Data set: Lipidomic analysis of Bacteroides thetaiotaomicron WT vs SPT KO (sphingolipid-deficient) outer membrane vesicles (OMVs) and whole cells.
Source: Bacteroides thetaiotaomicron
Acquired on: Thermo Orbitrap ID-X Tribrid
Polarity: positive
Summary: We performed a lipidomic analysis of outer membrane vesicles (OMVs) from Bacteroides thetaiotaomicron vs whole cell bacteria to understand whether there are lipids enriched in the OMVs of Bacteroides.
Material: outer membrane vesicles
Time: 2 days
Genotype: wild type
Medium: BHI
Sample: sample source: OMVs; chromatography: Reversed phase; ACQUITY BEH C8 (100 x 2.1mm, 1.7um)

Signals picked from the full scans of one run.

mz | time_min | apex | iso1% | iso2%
864.528 | 7.94 | 3.2e5 | 42 | -
662.476 | 7.94 | 1.7e5 | 36 | -
503.350 | 7.94 | 1.4e5 | - | -
870.545 | 7.94 | 1.0e5 | 37 | -
578.409 | 7.94 | 7.3e4 | - | -
994.485 | 7.94 | 6.5e4 | 63 | -
621.507 | 7.95 | 1.2e5 | 42 | -
563.448 | 7.95 | 8.6e4 | - | -
635.362 | 7.95 | 8.0e4 | - | -
757.501 | 7.95 | 6.3e4 | - | -
653.318 | 7.95 | 6.1e4 | - | -
568.530 | 7.95 | 6.1e4 | - | -
566.551 | 7.95 | 5.7e4 | - | -
576.496 | 7.96 | 1.3e5 | 39 | -
723.949 | 7.96 | 1.0e5 | 105 | -
772.034 | 7.96 | 8.0e4 | 118 | -
1321.926 | 7.96 | 6.4e4 | 104 | -
683.981 | 7.96 | 3.5e5 | 74 | -
694.972 | 7.96 | 2.9e5 | 68 | -
694.440 | 7.96 | 2.6e5 | 33 | -
734.428 | 7.96 | 2.3e5 | 46 | 17
1062.925 | 7.96 | 1.7e5 | 70 | 24
401.223 | 7.96 | 1.4e5 | 36 | -
712.958 | 7.96 | 1.3e5 | 56 | -
1056.219 | 7.96 | 6.5e4 | 156 | -
768.493 | 7.96 | 6.2e4 | - | -
791.007 | 7.96 | 6.0e4 | - | -
753.462 | 7.96 | 5.4e4 | - | -
794.015 | 7.96 | 5.4e4 | - | -
860.369 | 7.96 | 5.2e4 | - | -
710.005 | 7.97 | 3.2e5 | - | -
756.410 | 7.97 | 3.0e5 | 39 | 13
720.494 | 7.97 | 2.6e5 | - | -
1358.071 | 7.97 | 1.7e5 | 110 | 48
1299.945 | 7.97 | 1.6e5 | 86 | 30
710.507 | 7.97 | 1.3e5 | - | -
1034.238 | 7.97 | 1.1e5 | 107 | -
1350.989 | 7.97 | 1.1e5 | 98 | -
1048.770 | 7.97 | 1.1e5 | 68 | -
1023.247 | 7.97 | 1.0e5 | 97 | -
1031.846 | 7.97 | 9.3e4 | 73 | -
1372.971 | 7.97 | 8.4e4 | - | -
1060.262 | 7.97 | 7.8e4 | - | -
1394.953 | 7.97 | 6.8e4 | 71 | -
739.957 | 7.97 | 6.4e4 | 110 | -
1068.745 | 7.97 | 6.2e4 | - | -
1381.057 | 7.97 | 6.1e4 | - | -
792.382 | 7.97 | 6.1e4 | - | -
785.975 | 7.97 | 6.1e4 | - | -
1042.190 | 7.97 | 5.9e4 | - | -
680.576 | 7.97 | 5.4e4 | - | -
1008.716 | 7.97 | 5.3e4 | - | -
1019.707 | 7.97 | 5.1e4 | - | -
538.520 | 7.98 | 3.7e5 | 33 | -
1329.008 | 7.98 | 3.5e5 | 76 | 34
705.963 | 7.98 | 2.0e5 | 74 | -
748.445 | 7.98 | 1.2e5 | 62 | -
1088.941 | 7.98 | 1.0e5 | 79 | -
824.398 | 7.98 | 9.6e4 | - | -
1045.229 | 7.98 | 9.1e4 | 108 | -
1070.751 | 7.98 | 8.9e4 | 105 | -
719.492 | 7.98 | 8.5e4 | - | -
669.449 | 7.98 | 8.2e4 | 87 | -
702.954 | 7.98 | 7.5e4 | - | -
770.942 | 7.98 | 7.3e4 | - | -
752.483 | 7.98 | 6.5e4 | - | -
1053.212 | 7.98 | 6.2e4 | 113 | -
1057.254 | 7.98 | 5.9e4 | - | -
1042.723 | 7.98 | 5.4e4 | - | -
1170.886 | 7.98 | 5.3e4 | - | -
688.423 | 7.98 | 3.3e5 | 32 | -
1120.020 | 7.98 | 1.6e5 | 58 | -
818.381 | 7.98 | 1.1e5 | 45 | -
770.426 | 7.98 | 1.1e5 | 49 | -
915.431 | 7.98 | 9.1e4 | - | -
615.587 | 7.98 | 9.0e4 | - | -
832.397 | 7.98 | 8.4e4 | 50 | -
775.444 | 7.98 | 5.3e4 | - | -
751.419 | 7.99 | 5.0e4 | - | -
522.597 | 8.00 | 1.5e5 | - | -
633.507 | 8.00 | 1.4e5 | 38 | -
607.577 | 8.00 | 1.3e5 | 39 | -
483.432 | 8.01 | 2.9e5 | 16 | -
523.601 | 8.01 | 9.5e4 | - | -
557.489 | 8.01 | 8.0e4 | - | -
953.743 | 8.01 | 7.4e4 | 83 | -
1014.891 | 8.01 | 7.4e4 | - | -
597.404 | 8.01 | 7.0e4 | - | -
1035.820 | 8.01 | 6.7e4 | - | -
651.376 | 8.01 | 6.0e4 | - | -
583.388 | 8.02 | 9.8e4 | 46 | -
664.967 | 8.02 | 5.1e4 | - | -
537.488 | 8.02 | 2.8e5 | 44 | -
814.545 | 8.02 | 2.6e5 | 53 | 14
809.415 | 8.02 | 1.2e5 | 46 | -
823.431 | 8.02 | 9.1e4 | 42 | -
835.465 | 8.02 | 8.8e4 | 45 | -
819.500 | 8.02 | 8.4e4 | 40 | -
815.432 | 8.02 | 7.5e4 | - | -
530.478 | 8.02 | 5.4e4 | - | -
623.500 | 8.03 | 3.1e5 | 42 | -
299.258 | 8.03 | 2.6e5 | 20 | -
747.445 | 8.03 | 2.3e5 | - | -
797.518 | 8.03 | 2.2e5 | 46 | -
685.474 | 8.03 | 1.6e5 | 46 | -
257.211 | 8.03 | 1.5e5 | - | -
761.461 | 8.03 | 8.2e4 | 34 | -
614.583 | 8.04 | 2.2e5 | - | -
646.500 | 8.05 | 9.0e4 | - | -
722.486 | 8.05 | 6.8e4 | - | -
812.429 | 8.06 | 6.6e4 | - | -
313.274 | 8.06 | 1.0e5 | 31 | -
442.868 | 8.06 | 9.2e4 | - | -
334.865 | 8.06 | 5.4e4 | - | -
243.196 | 8.06 | 5.1e4 | - | -
536.854 | 8.07 | 5.5e4 | - | -
228.933 | 8.08 | 2.4e5 | - | -
474.884 | 8.08 | 7.3e4 | - | -
722.498 | 8.09 | 9.2e4 | - | -
584.489 | 8.09 | 7.5e4 | 34 | -
708.470 | 8.10 | 1.3e5 | 50 | -
1010.836 | 8.10 | 8.6e4 | 65 | -
776.458 | 8.10 | 6.9e4 | - | -
633.482 | 8.10 | 5.1e4 | - | -
594.486 | 8.10 | 3.9e5 | 41 | -
640.483 | 8.10 | 2.6e5 | 35 | -
654.498 | 8.10 | 1.5e5 | 44 | -
609.593 | 8.10 | 8.8e4 | 40 | -
784.456 | 8.10 | 7.0e4 | - | -
826.445 | 8.10 | 5.9e4 | - | -
837.727 | 8.10 | 5.1e4 | 54 | -
770.441 | 8.10 | 5.0e4 | - | -
587.515 | 8.11 | 7.1e4 | - | -
615.587 | 8.12 | 1.1e5 | - | -
611.536 | 8.12 | 6.2e4 | - | -
691.539 | 8.12 | 8.0e4 | - | -
554.514 | 8.14 | 5.8e4 | 45 | -
576.496 | 8.15 | 2.0e5 | - | -
607.577 | 8.15 | 1.4e5 | 36 | -
544.457 | 8.15 | 6.4e4 | - | -
443.280 | 8.15 | 6.0e4 | - | -
776.233 | 8.16 | 1.7e5 | - | -
777.233 | 8.16 | 1.5e5 | 66 | 33
449.342 | 8.16 | 1.2e5 | 32 | -
507.441 | 8.16 | 3.5e5 | 36 | -
593.475 | 8.16 | 3.3e5 | 30 | -
697.996 | 8.16 | 1.9e5 | 71 | -
868.480 | 8.16 | 8.4e4 | - | -
1045.862 | 8.16 | 7.2e4 | - | -
878.449 | 8.16 | 6.1e4 | - | -
588.519 | 8.16 | 6.0e4 | - | -
460.210 | 8.16 | 5.1e4 | - | -
861.459 | 8.17 | 2.9e5 | 51 | 17
1102.956 | 8.17 | 2.6e5 | 78 | -
552.535 | 8.17 | 2.4e5 | 38 | -
813.505 | 8.17 | 2.2e5 | 48 | -
708.988 | 8.17 | 1.4e5 | 76 | -
408.231 | 8.17 | 1.2e5 | 64 | -
720.480 | 8.17 | 1.1e5 | - | -
1071.878 | 8.17 | 1.0e5 | 55 | -
929.447 | 8.17 | 1.0e5 | 54 | -
590.512 | 8.17 | 9.9e4 | - | -
805.506 | 8.17 | 9.0e4 | 32 | -
737.964 | 8.17 | 6.6e4 | 95 | -
807.985 | 8.17 | 5.2e4 | - | -
723.519 | 8.18 | 3.9e5 | 80 | -
734.510 | 8.18 | 3.1e5 | 76 | -
791.523 | 8.18 | 2.8e5 | 49 | 11
732.003 | 8.18 | 2.4e5 | - | -
875.475 | 8.18 | 1.9e5 | 52 | -
765.495 | 8.18 | 1.5e5 | 94 | -
311.258 | 8.18 | 1.5e5 | - | -
1386.101 | 8.18 | 1.4e5 | 87 | 50
816.479 | 8.18 | 1.4e5 | 38 | -
1357.038 | 8.18 | 1.3e5 | 93 | 42
563.407 | 8.18 | 1.2e5 | 37 | -
415.238 | 8.18 | 1.2e5 | 30 | -
794.497 | 8.18 | 1.1e5 | 37 | -
943.462 | 8.18 | 1.1e5 | 36 | -
1018.001 | 8.18 | 1.1e5 | 81 | -
881.492 | 8.18 | 1.0e5 | 50 | -
1091.774 | 8.18 | 8.9e4 | 114 | -
768.504 | 8.18 | 7.4e4 | 119 | -
971.435 | 8.18 | 7.2e4 | - | -
1080.784 | 8.18 | 7.1e4 | 86 | -
1077.744 | 8.18 | 7.0e4 | - | -
726.973 | 8.18 | 7.0e4 | - | -
1069.793 | 8.18 | 6.8e4 | 118 | -
772.503 | 8.18 | 6.5e4 | 79 | -
525.452 | 8.18 | 6.2e4 | - | -
282.279 | 8.18 | 6.1e4 | - | -
1033.407 | 8.18 | 5.8e4 | - | -
935.464 | 8.18 | 5.8e4 | - | -
1058.802 | 8.18 | 5.4e4 | 140 | -
254.248 | 8.18 | 5.3e4 | - | -
1088.765 | 8.18 | 5.2e4 | 132 | -
949.794 | 8.18 | 5.1e4 | - | -
799.991 | 8.18 | 5.1e4 | - | -
1087.009 | 8.18 | 5.0e4 | 79 | -
867.476 | 8.18 | 2.4e5 | - | -
